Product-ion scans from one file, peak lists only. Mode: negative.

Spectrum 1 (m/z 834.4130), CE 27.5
strong [> 50 %]	61.9883

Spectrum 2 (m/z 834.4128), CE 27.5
strong [> 50 %]	61.9883

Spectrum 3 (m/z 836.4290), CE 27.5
strong [> 50 %]	61.9883

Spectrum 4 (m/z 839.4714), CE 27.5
strong [> 50 %]	293.2126,291.1971
medium [10–50 %]	527.2849,313.8698,253.0929,116.9284,103.0152,96.9602,61.9883,59.0137

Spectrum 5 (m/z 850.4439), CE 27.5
strong [> 50 %]	61.9883

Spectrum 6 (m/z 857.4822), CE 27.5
strong [> 50 %]	116.9286
medium [10–50 %]	857.4812,293.2121,253.0920,99.9258
weak [≤ 10 %]	823.9681,309.2060,117.9284,96.9599,61.9882

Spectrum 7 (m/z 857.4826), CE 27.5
strong [> 50 %]	116.9287
medium [10–50 %]	857.4791,309.2072,293.2113,99.9257,96.9601
weak [≤ 10 %]	291.1951,116.9718,78.9591,61.9883

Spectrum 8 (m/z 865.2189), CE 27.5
strong [> 50 %]	447.0929,300.0274
medium [10–50 %]	301.0351,271.0248,255.0296
weak [≤ 10 %]	448.0962,243.0300,178.9987,163.0039,151.0036

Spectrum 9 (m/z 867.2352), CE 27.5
strong [> 50 %]	431.0980
medium [10–50 %]	285.0403,284.0325,273.0768,255.0295,227.0347,167.0349
weak [≤ 10 %]	435.1303,432.1015,123.0450

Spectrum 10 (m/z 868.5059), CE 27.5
strong [> 50 %]	61.9883

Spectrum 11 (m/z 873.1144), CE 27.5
strong [> 50 %]	425.0147,299.9911
medium [10–50 %]	300.9989,298.9824
weak [≤ 10 %]	289.0714,285.0042,283.9948,270.9891,183.0292,172.0166

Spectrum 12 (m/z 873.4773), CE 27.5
strong [> 50 %]	116.9286
medium [10–50 %]	873.4771,309.2072,99.9260
weak [≤ 10 %]	253.0932,197.1185,116.9730,114.9340,96.9601,61.9882

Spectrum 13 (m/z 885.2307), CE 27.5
strong [> 50 %]	461.1299,152.0115
medium [10–50 %]	108.0217
weak [≤ 10 %]	462.1324,423.0930,169.0143,163.0400,153.0194,109.0296,71.0138

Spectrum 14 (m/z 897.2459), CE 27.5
strong [> 50 %]	479.1191
medium [10–50 %]	897.2447,316.0585,301.0344,163.0402,151.0400,145.0294
weak [≤ 10 %]	298.0477,123.0089,109.0294

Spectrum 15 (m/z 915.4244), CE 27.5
strong [> 50 %]	463.0883
medium [10–50 %]	301.0348,300.0273,271.0247
weak [≤ 10 %]	255.0296,254.0217,243.0296,226.0272,178.9986,151.0036

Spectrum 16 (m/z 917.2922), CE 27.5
strong [> 50 %]	191.0561
medium [10–50 %]	353.0876
weak [≤ 10 %]	93.0345,85.0295

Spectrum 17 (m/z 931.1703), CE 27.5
strong [> 50 %]	447.0930,300.0271
medium [10–50 %]	301.0352,300.9989,271.0247,255.0298
weak [≤ 10 %]	483.0202,299.9920,298.9832,151.0036

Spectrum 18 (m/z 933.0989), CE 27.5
strong [> 50 %]	631.0936
medium [10–50 %]	300.9987,193.0140,169.0142,125.0244
weak [≤ 10 %]	235.0251,234.0169,211.0250,207.0297,192.0064

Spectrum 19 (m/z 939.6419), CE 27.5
strong [> 50 %]	939.6414
weak [≤ 10 %]	903.6649,475.2463,395.3440,342.8928,331.9675,195.8419,194.1783,125.0245,70.9715

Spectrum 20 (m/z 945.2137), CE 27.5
strong [> 50 %]	483.0768
medium [10–50 %]	271.0457,211.0247,169.0142,125.0245
weak [≤ 10 %]	331.0666,313.0565,168.0063,124.0164,123.0088

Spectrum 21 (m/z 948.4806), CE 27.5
strong [> 50 %]	209.1179
medium [10–50 %]	764.6069,735.8109,495.8939,278.2203,261.8437,243.7654,210.1220,103.0655,92.9278

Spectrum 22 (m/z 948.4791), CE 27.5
strong [> 50 %]	210.1218,209.1181,92.9278,71.0137
medium [10–50 %]	462.0464,397.1381,303.1306,288.7206,277.2154,125.0242

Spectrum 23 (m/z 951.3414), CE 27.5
strong [> 50 %]	641.2150
medium [10–50 %]	331.0883,300.9989,211.0460,167.0200,141.0044
weak [≤ 10 %]	642.2174,143.0200,102.9887,98.9938

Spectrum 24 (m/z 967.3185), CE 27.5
strong [> 50 %]	657.1920
medium [10–50 %]	365.0759,347.0656
weak [≤ 10 %]	477.1288,245.0343,227.0238,203.0239,185.0130,182.9974,118.9662

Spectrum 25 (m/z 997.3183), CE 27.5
strong [> 50 %]	479.0829
medium [10–50 %]	207.0297,193.0141,192.0064
weak [≤ 10 %]	517.0370,235.0244,234.0170,211.0246,169.0142,125.0245

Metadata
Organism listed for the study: Bergenia purpurascens
MS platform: Q Exactive
Data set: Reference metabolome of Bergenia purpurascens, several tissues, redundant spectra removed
